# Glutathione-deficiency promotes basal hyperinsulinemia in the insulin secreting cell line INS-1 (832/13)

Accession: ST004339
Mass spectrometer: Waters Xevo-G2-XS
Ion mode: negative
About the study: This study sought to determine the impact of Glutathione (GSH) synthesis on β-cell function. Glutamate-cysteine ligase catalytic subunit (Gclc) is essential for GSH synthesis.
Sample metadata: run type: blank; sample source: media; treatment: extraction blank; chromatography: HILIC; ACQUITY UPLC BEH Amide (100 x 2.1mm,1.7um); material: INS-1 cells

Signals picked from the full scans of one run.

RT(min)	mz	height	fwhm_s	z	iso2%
0.88	381.235	2.9e3	3	-	-
0.88	436.346	4.2e3	9	-	-
0.88	221.031	3.7e3	2	-	-
0.88	473.284	3.2e3	4	-	-
0.88	178.842	3.0e3	12	-	-
0.89	337.235	1.6e4	11	1	-
0.89	435.345	6.9e3	3	-	-
0.89	405.222	3.6e3	4	1	-
0.89	259.106	3.2e3	5	-	-
0.89	239.125	1.8e4	3	-	-
0.89	463.375	3.9e3	3	-	-
0.89	259.109	3.2e3	6	-	-
0.90	135.970	5.1e3	38	-	-
0.90	197.116	3.0e3	8	-	-
0.90	489.318	3.1e3	8	1	-
0.91	227.198	7.1e3	3	-	-
0.91	158.938	5.1e3	28	-	-
0.91	199.132	3.5e3	20	-	-
0.91	221.028	3.6e3	3	-	-
0.92	257.175	5.8e3	2	-	-
0.93	229.038	3.0e3	9	-	-
0.93	101.059	4.0e3	6	-	-
0.94	117.927	3.0e3	33	-	-
0.94	296.266	4.0e3	16	-	-
0.94	221.031	3.0e3	2	-	-
0.96	349.169	7.2e3	4	-	-
0.96	114.934	4.4e3	31	-	-
0.96	543.284	3.9e3	3	1	-
0.96	619.544	3.5e3	3	1	-
0.96	651.430	3.0e3	37	-	-
0.96	228.085	3.0e3	3	-	-
0.96	649.422	2.9e3	3	1	-
0.96	475.300	3.1e4	3	1	6
0.96	295.263	2.1e4	15	-	-
0.96	143.900	2.0e4	2	-	-
0.96	449.359	1.5e4	6	-	-
0.96	377.191	9.7e3	5	1	-
0.96	618.547	8.8e3	3	1	12
0.96	391.207	8.5e3	7	-	-
0.96	279.235	8.0e3	3	-	-
